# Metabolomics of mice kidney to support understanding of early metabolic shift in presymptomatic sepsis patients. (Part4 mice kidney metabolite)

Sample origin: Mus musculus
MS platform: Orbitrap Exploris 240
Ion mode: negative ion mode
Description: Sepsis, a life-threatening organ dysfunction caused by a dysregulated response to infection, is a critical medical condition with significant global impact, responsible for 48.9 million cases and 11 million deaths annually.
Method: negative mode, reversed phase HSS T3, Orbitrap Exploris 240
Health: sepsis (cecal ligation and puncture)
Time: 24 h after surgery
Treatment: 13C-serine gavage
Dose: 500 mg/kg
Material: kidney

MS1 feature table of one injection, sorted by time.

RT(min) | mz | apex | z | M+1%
0.08 | 119.908 | 3.0e5 | - | -
0.09 | 133.907 | 8.5e4 | - | -
0.10 | 161.850 | 2.2e5 | - | -
0.10 | 157.899 | 9.2e4 | - | -
0.11 | 163.847 | 2.3e5 | - | -
0.11 | 255.822 | 6.1e4 | - | -
0.11 | 199.805 | 6.1e4 | - | -
0.11 | 328.894 | 5.1e4 | - | -
0.13 | 197.808 | 1.4e5 | - | -
0.13 | 224.896 | 6.8e4 | - | -
0.13 | 230.843 | 5.5e4 | - | -
0.15 | 209.834 | 1.8e5 | - | -
0.15 | 195.811 | 1.1e5 | - | -
0.15 | 148.879 | 1.0e5 | - | -
0.15 | 165.844 | 9.2e4 | - | -
0.15 | 228.846 | 7.1e4 | - | -
0.15 | 184.957 | 6.3e4 | - | -
0.15 | 157.863 | 4.7e4 | - | -
0.16 | 257.819 | 5.9e4 | - | -
0.17 | 129.867 | 1.4e5 | - | -
0.17 | 143.884 | 7.7e4 | - | -
0.17 | 145.881 | 5.5e4 | - | -
0.18 | 187.874 | 1.7e5 | - | -
0.18 | 213.915 | 1.5e5 | - | -
0.18 | 238.875 | 1.1e5 | - | -
0.18 | 123.878 | 8.9e4 | - | -
0.18 | 122.894 | 6.4e4 | - | -
0.18 | 210.880 | 5.1e4 | - | -
0.18 | 131.952 | 4.2e4 | - | -
0.20 | 167.928 | 2.8e5 | - | -
0.20 | 123.902 | 1.8e5 | - | -
0.20 | 219.863 | 1.4e5 | - | -
0.20 | 189.871 | 1.2e5 | - | -
0.20 | 213.873 | 8.8e4 | - | -
0.20 | 169.925 | 8.2e4 | - | -
0.20 | 102.934 | 6.8e4 | - | -
0.20 | 234.924 | 6.3e4 | - | -
0.21 | 242.888 | 6.0e4 | - | -
0.22 | 133.907 | 1.5e5 | - | -
0.22 | 91.912 | 1.2e5 | - | -
0.22 | 252.916 | 7.1e4 | - | -
0.22 | 142.947 | 5.1e4 | - | -
0.23 | 143.935 | 1.8e5 | - | -
0.23 | 180.982 | 4.2e4 | - | -
0.24 | 161.926 | 5.0e4 | - | -
0.25 | 199.936 | 6.5e4 | - | -
0.25 | 138.860 | 6.5e4 | - | -
0.25 | 188.942 | 5.9e4 | - | -
0.25 | 509.797 | 5.5e4 | - | -
0.25 | 566.721 | 4.6e4 | - | -
0.25 | 197.890 | 4.3e4 | - | -
0.25 | 464.796 | 4.2e4 | - | -
0.27 | 170.941 | 2.9e5 | - | -
0.27 | 511.792 | 2.9e5 | 1 | 23
0.27 | 465.787 | 2.6e5 | 1 | 33
0.27 | 348.859 | 2.5e5 | - | -
0.27 | 307.856 | 2.5e5 | - | -
0.27 | 154.947 | 1.6e5 | - | -
0.27 | 144.943 | 1.5e5 | - | -
0.27 | 182.897 | 9.9e4 | - | -
0.27 | 654.719 | 7.2e4 | 1 | 43
0.27 | 210.885 | 6.6e4 | - | -
0.27 | 330.887 | 6.1e4 | - | -
0.27 | 100.904 | 6.1e4 | - | -
0.27 | 408.789 | 5.7e4 | - | -
0.27 | 207.919 | 5.0e4 | - | -
0.27 | 203.906 | 4.9e4 | - | -
0.27 | 229.937 | 4.9e4 | - | -
0.27 | 660.709 | 4.3e4 | - | -
0.28 | 102.934 | 1.4e5 | - | -
0.28 | 274.859 | 1.0e5 | - | -
0.28 | 147.939 | 5.6e4 | - | -
0.28 | 320.864 | 4.5e4 | - | -
0.29 | 239.903 | 2.4e5 | - | -
0.29 | 136.910 | 2.1e5 | - | -
0.29 | 308.864 | 1.8e5 | - | -
0.29 | 494.790 | 1.8e5 | 1 | 17
0.29 | 461.794 | 1.4e5 | 1 | 25
0.29 | 349.868 | 1.3e5 | - | -
0.29 | 100.905 | 1.0e5 | - | -
0.29 | 362.875 | 1.0e5 | 1 | 34
0.29 | 145.941 | 1.0e5 | - | -
0.29 | 498.785 | 8.6e4 | 1 | 24
0.29 | 334.864 | 8.3e4 | - | -
0.29 | 138.907 | 7.8e4 | - | -
0.29 | 554.720 | 7.5e4 | - | -
0.29 | 148.919 | 7.5e4 | - | -
0.29 | 232.931 | 7.2e4 | - | -
0.29 | 262.858 | 7.0e4 | - | -
0.29 | 335.862 | 6.9e4 | - | -
0.29 | 316.870 | 5.8e4 | - | -
0.29 | 100.953 | 5.7e4 | - | -
0.29 | 263.866 | 5.5e4 | - | -
0.29 | 92.920 | 5.2e4 | - | -
0.29 | 280.869 | 5.2e4 | - | -
0.29 | 321.872 | 5.1e4 | - | -
0.29 | 562.727 | 4.9e4 | - | -
0.29 | 159.887 | 4.5e4 | - | -
0.29 | 209.927 | 4.3e4 | - | -
0.30 | 180.900 | 3.0e5 | - | -
0.30 | 344.866 | 2.7e5 | 1 | 12
0.30 | 326.830 | 1.8e5 | 1 | 11
0.30 | 170.871 | 1.4e5 | - | -
0.30 | 416.797 | 1.2e5 | - | -
0.30 | 196.941 | 1.1e5 | - | -
0.30 | 611.717 | 9.8e4 | - | -
0.30 | 188.933 | 9.7e4 | - | -
0.30 | 121.913 | 7.9e4 | - | -
0.30 | 482.790 | 7.5e4 | 1 | 31
0.30 | 298.835 | 6.8e4 | - | -
0.30 | 189.932 | 5.9e4 | - | -
0.30 | 212.882 | 5.7e4 | - | -
0.30 | 556.719 | 5.6e4 | - | -
0.30 | 163.929 | 5.1e4 | - | -
0.30 | 339.838 | 4.7e4 | - | -
0.30 | 87.925 | 4.6e4 | - | -
0.30 | 418.796 | 4.3e4 | - | -
0.31 | 197.940 | 1.0e5 | - | -
0.31 | 453.786 | 8.9e4 | 1 | 16
0.31 | 270.866 | 4.6e4 | - | -
0.31 | 172.938 | 4.1e4 | - | -
0.33 | 159.869 | 1.1e5 | - | -
0.33 | 104.929 | 5.5e4 | - | -
0.35 | 232.764 | 1.3e5 | - | -
0.35 | 334.838 | 1.1e5 | - | -
0.35 | 234.761 | 8.8e4 | - | -
0.35 | 128.878 | 8.3e4 | - | -
0.35 | 200.933 | 7.8e4 | - | -
0.35 | 178.880 | 7.4e4 | - | -
0.35 | 230.766 | 7.1e4 | - | -
0.35 | 187.861 | 5.2e4 | - | -
0.36 | 153.900 | 4.6e4 | - | -
0.36 | 193.877 | 4.2e4 | - | -
0.54 | 133.907 | 1.1e5 | - | -
0.54 | 315.864 | 9.8e4 | - | -
0.56 | 257.819 | 6.2e4 | - | -
0.58 | 199.805 | 4.8e4 | - | -
0.59 | 141.912 | 5.1e4 | - | -
0.61 | 122.894 | 6.2e4 | - | -
0.61 | 171.879 | 6.1e4 | - | -
0.62 | 463.794 | 1.2e5 | - | -
0.67 | 187.874 | 1.9e5 | - | -
0.67 | 133.907 | 1.2e5 | - | -
0.70 | 143.884 | 1.0e5 | - | -
0.70 | 123.878 | 9.9e4 | - | -
0.70 | 145.881 | 6.5e4 | - | -
0.72 | 226.901 | 7.2e4 | - | -
0.73 | 255.822 | 5.3e4 | - | -
0.74 | 148.879 | 9.8e4 | - | -
0.75 | 189.871 | 1.3e5 | - | -
0.75 | 169.907 | 7.3e4 | - | -
0.79 | 163.847 | 2.0e5 | - | -
0.79 | 123.902 | 1.8e5 | - | -
0.79 | 129.867 | 1.5e5 | - | -
0.79 | 248.904 | 9.6e4 | - | -
0.80 | 219.863 | 1.7e5 | - | -
0.80 | 223.902 | 1.3e5 | - | -
0.80 | 157.863 | 5.7e4 | - | -
0.83 | 238.875 | 1.3e5 | - | -
0.83 | 159.860 | 4.1e4 | - | -
0.84 | 153.913 | 1.8e5 | - | -
0.84 | 213.873 | 9.6e4 | - | -
0.85 | 199.899 | 2.1e5 | - | -
0.85 | 85.947 | 4.9e4 | - | -
0.87 | 352.853 | 8.1e4 | - | -
0.87 | 309.856 | 4.2e4 | - | -
0.89 | 102.949 | 3.1e5 | - | -
0.89 | 209.834 | 1.5e5 | - | -
0.89 | 155.910 | 6.3e4 | - | -
0.89 | 210.879 | 6.0e4 | - | -
0.89 | 242.887 | 5.9e4 | - | -
0.90 | 133.907 | 1.4e5 | - | -
0.90 | 236.930 | 1.2e5 | - | -
0.90 | 275.918 | 1.0e5 | - | -
0.90 | 265.890 | 1.0e5 | - | -
0.90 | 293.885 | 9.8e4 | - | -
0.90 | 303.913 | 8.9e4 | - | -
0.90 | 158.908 | 6.4e4 | - | -
0.90 | 283.856 | 6.0e4 | - | -
0.90 | 240.872 | 5.3e4 | - | -
0.90 | 455.758 | 4.2e4 | - | -
0.91 | 220.909 | 7.4e4 | - | -
0.91 | 103.920 | 6.1e4 | - | -
0.92 | 160.842 | 2.5e5 | 1 | 4
0.92 | 126.881 | 1.3e5 | - | -
0.92 | 334.838 | 1.1e5 | 1 | 21
0.92 | 128.878 | 1.0e5 | - | -
0.92 | 257.914 | 9.1e4 | - | -
0.92 | 172.868 | 9.0e4 | - | -
0.92 | 187.861 | 8.3e4 | - | -
0.92 | 164.836 | 8.0e4 | - | -
0.92 | 183.848 | 7.4e4 | - | -
0.92 | 212.882 | 5.3e4 | - | -
0.92 | 153.900 | 5.0e4 | - | -
0.92 | 210.884 | 5.0e4 | - | -
0.92 | 215.926 | 4.7e4 | - | -
0.92 | 185.845 | 4.7e4 | - | -
0.92 | 275.880 | 4.7e4 | - | -
0.92 | 265.851 | 4.6e4 | - | -
0.92 | 238.858 | 4.4e4 | - | -
0.92 | 141.868 | 4.3e4 | - | -
0.92 | 248.887 | 4.2e4 | - | -
0.93 | 189.858 | 4.6e4 | - | -
0.94 | 197.808 | 1.0e5 | - | -
0.95 | 161.850 | 2.2e5 | - | -
0.95 | 221.842 | 1.2e5 | - | -
0.95 | 195.811 | 7.7e4 | - | -
0.98 | 246.965 | 7.8e4 | - | -
0.98 | 228.846 | 6.9e4 | - | -
0.98 | 230.843 | 4.9e4 | - | -
0.99 | 134.988 | 3.1e5 | - | -
0.99 | 256.955 | 1.7e5 | - | -
0.99 | 228.960 | 6.4e4 | - | -
0.99 | 210.950 | 6.0e4 | - | -
1.00 | 233.931 | 2.1e5 | - | -
1.00 | 237.930 | 5.4e4 | - | -
1.01 | 418.894 | 3.0e5 | 1 | 17
1.01 | 129.936 | 2.4e5 | - | -
1.01 | 320.886 | 2.0e5 | - | -
1.01 | 386.939 | 1.6e5 | 1 | 37
1.01 | 532.875 | 1.5e5 | 1 | 38
1.01 | 434.868 | 1.5e5 | - | -
1.01 | 548.851 | 1.2e5 | 1 | 19
1.01 | 289.949 | 1.1e5 | 1 | 31
1.01 | 516.897 | 9.8e4 | 1 | 48
1.01 | 102.934 | 9.5e4 | - | -
1.01 | 85.947 | 9.4e4 | - | -
1.01 | 307.907 | 9.4e4 | - | -
1.01 | 115.990 | 9.1e4 | - | -
1.01 | 340.946 | 7.5e4 | 1 | 31
1.01 | 308.906 | 6.4e4 | - | -
1.01 | 118.966 | 6.1e4 | - | -
1.01 | 244.964 | 6.0e4 | - | -
1.01 | 297.877 | 5.8e4 | - | -
1.01 | 285.936 | 5.1e4 | - | -
1.01 | 276.953 | 5.0e4 | - | -
1.01 | 264.927 | 4.8e4 | - | -
1.01 | 263.917 | 4.4e4 | - | -
1.02 | 302.874 | 3.0e5 | 1 | 16
1.02 | 131.984 | 2.6e5 | 1 | 12
1.02 | 312.903 | 2.2e5 | - | -
1.02 | 314.900 | 1.5e5 | - | -
1.02 | 325.881 | 1.2e5 | 1 | 19
1.02 | 173.926 | 1.1e5 | - | -
1.02 | 275.906 | 1.1e5 | - | -
1.02 | 276.876 | 1.1e5 | 1 | 28
1.02 | 316.898 | 1.0e5 | - | -
1.02 | 116.986 | 9.7e4 | - | -
1.02 | 274.879 | 9.6e4 | - | -
1.02 | 110.943 | 8.7e4 | - | -
1.02 | 306.907 | 8.7e4 | - | -
1.02 | 144.904 | 8.6e4 | - | -
1.02 | 154.933 | 8.2e4 | - | -
1.02 | 102.989 | 7.6e4 | - | -
1.02 | 305.909 | 7.4e4 | - | -
1.02 | 149.937 | 6.5e4 | - | -
1.02 | 308.866 | 6.4e4 | - | -
1.02 | 188.894 | 6.2e4 | - | -
1.02 | 117.936 | 5.8e4 | - | -
1.02 | 268.913 | 5.7e4 | - | -
1.02 | 100.914 | 5.7e4 | - | -
1.02 | 365.884 | 5.7e4 | - | -
1.02 | 190.891 | 5.5e4 | - | -
1.02 | 102.911 | 4.9e4 | - | -
1.02 | 436.866 | 4.9e4 | - | -
1.02 | 329.876 | 4.8e4 | - | -
1.02 | 450.844 | 4.3e4 | - | -
1.02 | 112.940 | 4.2e4 | - | -
1.03 | 304.909 | 3.2e5 | - | -
1.03 | 179.936 | 2.0e5 | - | -
1.03 | 134.875 | 1.9e5 | - | -
1.03 | 294.880 | 1.1e5 | - | -
1.03 | 180.862 | 1.1e5 | - | -
1.03 | 178.865 | 8.3e4 | - | -
1.03 | 205.936 | 7.0e4 | - | -
1.03 | 317.886 | 6.5e4 | - | -
1.03 | 138.869 | 5.8e4 | - | -
1.03 | 296.877 | 5.7e4 | - | -
1.03 | 140.868 | 4.8e4 | - | -
1.03 | 182.860 | 4.4e4 | - | -
1.05 | 170.833 | 3.0e5 | 1 | 4
1.05 | 136.872 | 2.5e5 | - | -
1.05 | 168.836 | 2.0e5 | - | -
1.05 | 174.829 | 6.5e4 | - | -
1.05 | 138.871 | 5.0e4 | - | -
1.06 | 161.093 | 3.0e5 | - | -
1.07 | 226.966 | 2.0e5 | - | -
1.07 | 229.081 | 1.5e5 | - | -
1.07 | 259.022 | 1.0e5 | - | -
1.07 | 323.146 | 6.1e4 | - | -
1.08 | 121.913 | 2.9e5 | - | -
1.08 | 344.853 | 2.6e5 | - | -
1.08 | 394.891 | 1.5e5 | - | -
1.08 | 326.903 | 1.4e5 | - | -
1.08 | 258.916 | 1.0e5 | - | -
1.08 | 84.991 | 1.0e5 | - | -
1.08 | 196.894 | 9.0e4 | - | -
1.08 | 192.929 | 6.1e4 | - | -
1.09 | 176.936 | 2.8e5 | - | -
1.09 | 232.902 | 2.6e5 | - | -
1.09 | 194.947 | 1.9e5 | - | -
1.09 | 159.869 | 1.3e5 | - | -
1.09 | 98.974 | 1.2e5 | - | -
1.10 | 258.039 | 1.3e5 | - | -
1.11 | 260.998 | 2.8e5 | - | -
1.11 | 120.013 | 2.1e5 | - | -
1.11 | 136.918 | 1.5e5 | - | -
1.11 | 136.910 | 9.0e4 | - | -
1.12 | 125.873 | 3.0e5 | - | -
1.12 | 216.135 | 2.0e5 | - | -
1.12 | 189.989 | 1.9e5 | - | -
1.12 | 203.087 | 1.4e5 | - | -
1.12 | 307.151 | 1.4e5 | - | -
1.12 | 107.045 | 1.4e5 | - | -
1.12 | 201.071 | 1.3e5 | - | -
1.12 | 242.027 | 1.0e5 | - | -
1.12 | 203.074 | 8.4e4 | - | -
1.13 | 127.870 | 2.6e5 | - | -
1.13 | 115.004 | 2.1e5 | - | -
1.13 | 273.000 | 1.8e5 | - | -
1.13 | 221.984 | 1.6e5 | - | -
1.13 | 165.844 | 1.6e5 | - | -
1.13 | 251.018 | 1.5e5 | - | -
1.13 | 260.125 | 1.2e5 | - | -
1.13 | 138.860 | 8.7e4 | - | -
1.13 | 219.081 | 5.9e4 | - | -
1.15 | 79.957 | 2.3e5 | - | -
1.15 | 499.052 | 1.8e5 | - | -
1.15 | 255.822 | 1.3e5 | - | -
1.15 | 291.049 | 1.3e5 | - | -
1.15 | 113.036 | 1.2e5 | - | -
1.15 | 269.938 | 1.2e5 | - | -
1.15 | 137.036 | 1.0e5 | - | -
1.15 | 223.932 | 8.8e4 | - | -
1.16 | 175.025 | 2.9e5 | - | -
1.16 | 214.049 | 2.5e5 | - | -
1.16 | 101.024 | 2.4e5 | - | -
1.16 | 178.815 | 2.0e5 | - | -
1.16 | 72.993 | 1.8e5 | - | -
1.16 | 215.869 | 1.8e5 | - | -
1.16 | 229.012 | 1.5e5 | - | -
1.16 | 257.819 | 1.3e5 | - | -
1.16 | 71.014 | 1.3e5 | - | -
1.16 | 157.014 | 1.2e5 | - | -
1.16 | 176.817 | 1.1e5 | - | -
1.16 | 180.813 | 1.1e5 | - | -
1.16 | 217.866 | 9.7e4 | - | -
1.16 | 168.981 | 8.8e4 | - | -
1.16 | 140.986 | 7.7e4 | - | -
1.16 | 159.947 | 6.4e4 | - | -
1.16 | 173.009 | 6.3e4 | - | -
1.17 | 129.936 | 3.1e5 | - | -
1.17 | 196.029 | 2.6e5 | - | -
1.17 | 218.078 | 2.3e5 | - | -
1.17 | 205.035 | 2.2e5 | - | -
1.17 | 177.913 | 2.0e5 | - | -
1.17 | 221.903 | 1.7e5 | - | -
1.17 | 158.931 | 1.5e5 | - | -
1.17 | 122.976 | 1.3e5 | - | -
1.17 | 87.009 | 1.3e5 | - | -
1.17 | 310.941 | 1.1e5 | - | -
1.17 | 246.146 | 1.0e5 | - | -
1.17 | 274.974 | 1.0e5 | - | -
1.17 | 221.926 | 9.5e4 | - | -
1.17 | 179.910 | 8.5e4 | - | -
1.17 | 100.934 | 8.0e4 | - | -
1.17 | 176.942 | 7.7e4 | - | -
1.17 | 203.937 | 7.4e4 | - | -
1.17 | 223.900 | 6.8e4 | - | -
1.17 | 228.063 | 5.9e4 | - | -
1.17 | 183.848 | 4.4e4 | - | -
1.18 | 170.833 | 2.4e5 | - | -
1.18 | 248.922 | 1.9e5 | - | -
1.18 | 201.052 | 1.6e5 | - | -
1.18 | 168.836 | 1.4e5 | - | -
1.18 | 391.110 | 1.4e5 | - | -
1.18 | 289.974 | 1.3e5 | - | -
1.18 | 172.830 | 1.1e5 | - | -
1.18 | 85.947 | 1.1e5 | - | -
1.18 | 236.078 | 9.8e4 | - | -
1.18 | 233.971 | 9.5e4 | - | -
1.18 | 142.937 | 7.6e4 | - | -
1.18 | 166.018 | 7.6e4 | - | -
1.18 | 155.937 | 4.7e4 | - | -
1.18 | 174.829 | 4.5e4 | - | -
1.18 | 99.926 | 4.2e4 | - | -
1.19 | 274.141 | 2.2e5 | - | -
1.19 | 161.057 | 1.3e5 | - | -
1.19 | 307.115 | 1.2e5 | - | -
1.19 | 127.051 | 1.1e5 | - | -
1.19 | 159.030 | 1.1e5 | - | -
1.19 | 75.009 | 1.0e5 | - | -
1.19 | 299.919 | 9.7e4 | - | -
1.19 | 198.061 | 7.7e4 | - | -
1.19 | 135.902 | 5.3e4 | - | -
1.20 | 225.099 | 3.2e5 | - | -
1.20 | 124.991 | 2.6e5 | - | -
1.20 | 91.004 | 2.0e5 | - | -
1.20 | 217.976 | 9.9e4 | - | -
1.20 | 241.093 | 8.0e4 | - | -
